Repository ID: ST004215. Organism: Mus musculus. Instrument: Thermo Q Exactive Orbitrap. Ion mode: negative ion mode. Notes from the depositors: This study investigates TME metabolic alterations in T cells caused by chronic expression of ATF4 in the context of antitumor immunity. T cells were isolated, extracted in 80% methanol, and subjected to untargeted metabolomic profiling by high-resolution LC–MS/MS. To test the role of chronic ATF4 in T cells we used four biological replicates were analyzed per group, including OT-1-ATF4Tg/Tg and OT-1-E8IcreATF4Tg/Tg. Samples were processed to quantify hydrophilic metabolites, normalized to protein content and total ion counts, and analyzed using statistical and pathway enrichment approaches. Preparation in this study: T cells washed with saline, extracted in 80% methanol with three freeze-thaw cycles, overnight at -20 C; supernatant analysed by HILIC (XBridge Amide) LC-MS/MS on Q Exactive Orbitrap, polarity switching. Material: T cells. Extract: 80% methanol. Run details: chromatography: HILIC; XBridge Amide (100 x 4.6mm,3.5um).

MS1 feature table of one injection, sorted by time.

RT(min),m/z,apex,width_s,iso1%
18.97,139.0150,4.0e4,207,-
18.97,319.1300,3.2e4,14,-
18.97,141.1927,2.9e4,27,-
18.97,105.0015,2.8e4,58,-
19.00,130.0831,3.4e5,8,-
19.00,88.9367,2.5e5,14,-
19.00,129.9333,1.2e5,32,-
19.00,116.0674,1.1e5,60,-
19.00,116.0682,1.1e5,32,-
19.00,88.8490,5.8e4,10,-
19.00,115.9419,4.6e4,24,-
19.00,99.0087,4.0e4,87,-
19.00,72.9932,3.5e4,63,-
19.00,185.1183,3.4e4,71,-
19.00,118.0591,2.9e4,166,-
19.00,118.9000,2.6e4,22,-
19.02,119.0309,8.1e4,68,-
19.05,129.7771,3.3e4,59,-
19.11,293.1757,3.3e4,139,-
19.11,130.0648,2.6e4,72,-
19.14,131.0765,7.6e4,38,-
19.17,89.0342,1.3e5,10,-
19.17,60.0192,5.8e4,27,-
19.17,77.0155,3.2e4,24,-
19.19,132.0940,7.7e4,72,-
19.19,197.0487,2.6e4,15,-
19.22,89.0209,2.5e5,14,-
19.22,131.0349,2.4e5,9,-
19.22,193.0981,4.7e4,265,-
19.25,88.9370,2.4e5,9,-
19.25,131.0841,1.5e5,75,-
19.25,172.9579,1.4e5,199,-
19.25,97.0405,1.4e5,220,-
19.25,156.9977,7.7e4,36,-
19.25,131.0542,3.4e4,17,-
19.28,89.0474,2.5e5,14,-
19.28,89.0183,9.5e4,10,-
19.28,130.0971,5.9e4,66,-
19.28,129.0624,4.1e4,15,-
19.28,131.1114,3.2e4,116,-
19.28,234.0980,2.7e4,65,-
19.31,98.9668,3.4e5,381,-
19.31,130.0825,3.4e5,22,-
19.31,89.0017,2.6e5,26,-
19.31,136.0074,3.1e4,86,-
19.34,149.0467,3.8e4,32,-
19.34,131.0779,3.3e4,15,-
19.34,138.0561,2.9e4,55,-
19.36,130.0982,4.5e4,10,-
19.36,119.0709,3.0e4,19,-
19.36,132.0567,2.9e4,71,-
19.39,131.0349,2.3e5,17,-
19.39,130.2434,2.2e5,19,-
19.39,129.2093,6.3e4,26,-
19.42,89.0021,2.5e5,27,-
19.42,123.0281,1.4e5,286,-
19.45,89.0274,4.1e5,17,-
19.45,116.0760,1.0e5,65,-
19.48,130.0823,2.9e5,31,-
19.48,128.9012,5.0e4,17,-
19.48,132.8677,4.9e4,15,-
19.48,85.0662,4.3e4,43,-
19.51,237.0613,3.6e4,32,-
19.51,182.0571,2.8e4,92,-
19.54,156.0013,9.0e4,376,-
19.54,116.1060,4.4e4,67,-
19.54,134.8650,3.3e4,15,-
19.54,143.0826,2.7e4,146,-
19.56,89.0468,2.6e5,17,-
19.56,89.0338,1.6e5,19,-
19.56,89.0184,1.3e5,10,-
19.56,130.1045,7.4e4,34,-
19.56,130.0761,5.7e4,10,-
19.59,129.0949,3.2e4,95,-
19.59,158.0611,2.8e4,79,-
19.62,116.0683,1.1e5,34,-
19.62,119.0313,9.6e4,22,-
19.62,61.0201,3.1e4,10,-
19.65,77.0156,3.0e4,32,-
19.68,116.0574,3.4e4,129,-
19.68,135.0504,2.6e4,92,-
19.71,131.0350,2.4e5,60,-
19.71,100.0040,1.0e5,456,-
19.71,136.0484,2.9e4,83,-
19.73,89.0185,1.1e5,17,-
19.76,248.9731,7.5e4,133,-
19.76,159.1026,5.4e4,239,-
19.76,159.0299,2.7e4,15,-
19.79,130.0826,3.1e5,50,-
19.79,89.0463,1.4e5,10,-
19.79,97.0405,1.2e5,162,-
19.79,143.0713,1.1e5,299,-
19.79,89.2011,3.7e4,20,-
19.82,104.0433,6.2e4,106,-
19.82,105.0015,3.8e4,82,-
19.82,129.0625,3.4e4,14,-
19.85,89.1127,4.2e5,12,-
19.85,130.2426,1.9e5,15,-
19.85,131.0840,1.1e5,24,-
19.85,127.0013,5.1e4,51,-
